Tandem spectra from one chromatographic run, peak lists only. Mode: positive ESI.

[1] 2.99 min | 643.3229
m/z & relative abundance (%) \\
157.0156 & 5 \\
243.9079 & 7 \\
253.3192 & 6 \\
299.1387 & 100 \\
319.0906 & 7 \\
331.1011 & 11 \\
343.1042 & 9 \\
358.8127 & 6 \\
544.5958 & 8 \\
570.1546 & 15 \\
595.9180 & 7 \\
598.5353 & 7 \\
637.8157 & 6 \\

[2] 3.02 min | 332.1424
m/z & relative abundance (%) \\
135.0473 & 15 \\
145.1212 & 34 \\
153.1738 & 9 \\
233.1898 & 10 \\
252.2363 & 5 \\
255.1371 & 43 \\
266.1060 & 23 \\
271.2950 & 15 \\
272.0631 & 4 \\
273.2240 & 100 \\
274.2360 & 6 \\
275.3219 & 6 \\
276.2737 & 4 \\
290.2713 & 6 \\
291.1774 & 4 \\
300.0807 & 8 \\
315.2368 & 17 \\

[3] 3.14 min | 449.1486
m/z & relative abundance (%) \\
251.1023 & 8 \\
260.9923 & 9 \\
337.0236 & 55 \\
367.0811 & 15 \\
393.0861 & 100 \\
449.1483 & 13 \\

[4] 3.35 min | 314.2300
m/z & relative abundance (%) \\
85.0672 & 16 \\
153.1866 & 10 \\
214.1767 & 4 \\
229.0448 & 19 \\
254.1106 & 5 \\
255.1421 & 100 \\
256.2644 & 5 \\
268.2495 & 4 \\
270.0739 & 4 \\
278.1277 & 3 \\
279.2354 & 4 \\
286.2379 & 4 \\
296.3166 & 16 \\
297.2122 & 12 \\
300.1985 & 5 \\

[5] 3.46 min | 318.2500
m/z & relative abundance (%) \\
144.1028 & 1 \\
145.1046 & 1 \\
155.1424 & 1 \\
156.1465 & 2 \\
210.9551 & 1 \\
215.7939 & 1 \\
257.1745 & 2 \\
258.1780 & 13 \\
259.1804 & 15 \\
318.2537 & 100 \\

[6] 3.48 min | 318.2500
m/z & relative abundance (%) \\
85.0142 & 25 \\
86.0531 & 10 \\
87.0658 & 5 \\
155.1665 & 5 \\
232.8156 & 3 \\
257.1308 & 18 \\
258.1214 & 100 \\
259.1305 & 98 \\
300.1604 & 10 \\
301.1241 & 12 \\
305.1728 & 4 \\

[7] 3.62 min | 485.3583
m/z & relative abundance (%) \\
184.1714 & 100 \\
302.2743 & 9 \\
325.3302 & 5 \\
343.3354 & 3 \\
385.3948 & 14 \\
386.3960 & 5 \\
395.3438 & 3 \\
403.0364 & 11 \\
404.0570 & 5 \\
409.3675 & 4 \\
413.0694 & 3 \\
425.0345 & 13 \\
427.2954 & 13 \\
431.2591 & 3 \\
441.3931 & 4 \\
467.3139 & 16 \\
468.3075 & 18 \\

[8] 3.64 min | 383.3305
m/z & relative abundance (%) \\
163.1259 & 23 \\
203.1246 & 8 \\
211.1678 & 8 \\
215.1530 & 12 \\
225.0439 & 9 \\
229.1777 & 9 \\
247.1641 & 17 \\
270.2729 & 7 \\
297.1479 & 8 \\
323.1161 & 32 \\
324.2057 & 12 \\
325.1760 & 14 \\
341.1462 & 8 \\
347.3198 & 17 \\
351.1692 & 11 \\
355.4225 & 10 \\
365.3104 & 100 \\
366.2349 & 20 \\

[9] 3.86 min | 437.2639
m/z & relative abundance (%) \\
164.9046 & 4 \\
228.1460 & 7 \\
279.2216 & 3 \\
325.1961 & 4 \\
350.2697 & 3 \\
373.4290 & 6 \\
377.1747 & 19 \\
395.0652 & 5 \\
396.2298 & 5 \\
401.3778 & 12 \\
419.2888 & 100 \\
420.3346 & 48 \\
428.7420 & 9 \\

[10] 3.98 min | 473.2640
m/z & relative abundance (%) \\
279.3309 & 3 \\
327.3399 & 4 \\
341.3919 & 3 \\
377.3487 & 7 \\
379.3576 & 4 \\
391.1056 & 11 \\
409.3974 & 7 \\
413.2235 & 12 \\
415.2747 & 12 \\
417.2747 & 18 \\
419.4358 & 5 \\
427.3993 & 4 \\
429.3650 & 4 \\
437.3123 & 100 \\
441.3036 & 4 \\
454.5134 & 5 \\
455.4636 & 55 \\
456.4326 & 4 \\

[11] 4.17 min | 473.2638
m/z & relative abundance (%) \\
217.1648 & 7 \\
233.1383 & 8 \\
265.1902 & 9 \\
315.3473 & 12 \\
329.3181 & 10 \\
347.3546 & 9 \\
355.0455 & 9 \\
357.1020 & 15 \\
377.4240 & 10 \\
413.1064 & 9 \\
415.1667 & 69 \\
417.3859 & 56 \\
419.3228 & 8 \\
431.0299 & 10 \\
437.3799 & 100 \\
454.2769 & 13 \\
455.3903 & 46 \\
456.0566 & 14 \\

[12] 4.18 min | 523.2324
m/z & relative abundance (%) \\
265.2914 & 5 \\
313.2740 & 4 \\
338.3317 & 5 \\
393.3109 & 6 \\
405.0475 & 14 \\
439.1725 & 4 \\
440.8849 & 10 \\
463.0208 & 14 \\
465.0591 & 100 \\
465.7417 & 12 \\
478.9782 & 7 \\
487.2017 & 8 \\
504.5627 & 50 \\
505.4146 & 35 \\
506.2524 & 6 \\
512.1925 & 9 \\
514.2115 & 7 \\
514.8757 & 8 \\

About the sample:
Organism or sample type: Homo sapiens
Instrument: LTQ Velos ETD
Sample: method: LC-MS/MS lipidomics positive mode; material: blood plasma; clinical group: undiagnosed disease network participant (proband or relative)
Dataset: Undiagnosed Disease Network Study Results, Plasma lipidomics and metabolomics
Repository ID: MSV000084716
